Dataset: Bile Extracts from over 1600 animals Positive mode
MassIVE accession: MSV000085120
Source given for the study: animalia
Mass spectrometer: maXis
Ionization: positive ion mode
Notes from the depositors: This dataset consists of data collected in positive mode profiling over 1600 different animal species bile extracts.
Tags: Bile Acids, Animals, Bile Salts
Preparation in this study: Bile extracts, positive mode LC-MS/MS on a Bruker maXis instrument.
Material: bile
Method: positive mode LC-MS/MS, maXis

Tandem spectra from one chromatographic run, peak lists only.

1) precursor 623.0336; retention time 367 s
mz,intensity
540.008,100
623.034,91
477.989,47
558.019,37
455.984,23
393.972,20
475.992,18
184.072,15
415.969,14
413.977,14
351.960,12
541.004,10
331.956,10
245.936,7
353.954,6
333.947,6
329.956,6
373.967,5
289.944,5
457.981,5
290.927,5
125.992,5
247.936,5
287.948,5
291.937,5
494.014,5
395.965,4
352.945,4

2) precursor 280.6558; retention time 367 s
mz,intensity
184.074,100
228.977,33
216.977,29
149.011,19
112.994,18
190.961,17
167.022,16
104.107,14
184.041,13
254.995,10
246.995,8
258.032,8
246.967,8
104.087,7
244.033,7
107.087,7
180.963,7
95.087,7
278.196,6
125.001,6
209.153,6
172.954,6
119.090,6
131.006,6
279.085,6
230.989,5
163.016,5
273.008,5

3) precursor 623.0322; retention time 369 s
mz,intensity
540.008,100
623.034,96
477.991,42
558.019,40
475.997,29
455.987,22
415.972,22
393.970,21
541.008,17
289.943,13
413.975,12
184.072,11
351.958,10
331.950,9
457.985,8
395.967,7
287.949,6
353.956,6
290.924,5
311.947,5
602.037,5
269.940,5
329.950,5
478.999,5
349.967,5
373.965,5
125.993,4
309.956,4

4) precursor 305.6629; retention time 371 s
mz,intensity
184.073,100
216.977,27
240.100,23
104.107,21
228.974,15
258.044,12
149.014,11
167.022,11
205.143,10
124.994,10
190.963,10
181.025,9
162.950,8
246.984,7
192.950,7
224.097,7
296.061,7
244.031,7
198.966,6
254.995,5
112.988,5
130.996,5
121.104,5
273.004,5
107.088,4
133.106,4
269.142,4
189.169,4

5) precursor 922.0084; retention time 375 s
mz,intensity
922.016,100
104.107,11
184.070,9
301.143,5
146.985,4
301.110,3
511.286,3
306.918,3
499.297,3
775.387,3
525.273,3
302.148,3
120.068,3
353.103,3

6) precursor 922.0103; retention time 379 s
mz,intensity
922.013,100
184.076,6
301.143,6
499.273,4
184.037,3
185.056,3
550.320,3
602.254,3
677.970,3
599.295,3
615.817,3
104.103,3
790.001,3
483.191,3
667.033,3

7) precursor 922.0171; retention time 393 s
mz,intensity
922.018,100
301.135,38
184.062,8
104.105,8
302.143,6
546.347,5
301.064,5
487.261,5
565.967,5
495.264,4
303.135,4
387.182,4
790.035,4

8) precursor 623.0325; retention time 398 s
mz,intensity
540.006,100
623.032,98
477.989,49
558.014,36
393.972,26
475.992,23
413.975,21
455.993,20
331.955,16
415.971,14
239.012,12
541.018,12
289.944,12
351.960,10
416.949,8
329.959,7
269.939,7
457.982,7
290.926,7
478.991,7
125.990,6
349.965,6
395.965,6
411.984,6
414.961,5
353.957,5
287.941,5
352.937,5

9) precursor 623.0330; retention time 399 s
mz,intensity
540.007,100
623.032,90
477.989,35
558.012,29
455.986,23
393.967,22
475.989,19
413.979,18
541.013,14
331.951,12
415.974,11
289.943,10
351.959,8
290.925,8
349.959,7
353.956,7
395.961,7
287.943,6
291.944,6
478.961,6
125.991,6
247.931,6
457.989,5
373.960,5
329.957,5
478.985,5
204.966,5
333.940,4

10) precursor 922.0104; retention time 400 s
mz,intensity
922.015,100
301.139,26
184.076,16
302.139,10
677.941,5
204.949,4
460.209,4
146.985,4
487.249,4
134.034,4
446.836,4

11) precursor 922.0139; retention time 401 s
mz,intensity
922.008,100
301.136,30
184.071,21
649.514,5
790.014,5
226.952,5
241.080,4
104.104,4
677.998,4
283.065,4
175.094,3
628.538,3
142.938,3
588.839,3
312.239,3
189.123,3
146.976,3
606.669,3
504.383,3

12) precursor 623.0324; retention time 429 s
mz,intensity
540.008,100
623.032,84
477.991,41
558.016,30
475.993,23
393.971,22
455.994,18
331.952,18
413.977,17
541.006,14
415.961,9
351.961,8
373.961,8
289.941,7
274.928,7
478.991,6
333.950,6
414.968,5
290.934,5
291.942,5
394.969,5
559.022,5
329.962,5
287.937,5
457.995,5
353.955,4
125.993,4
246.924,4
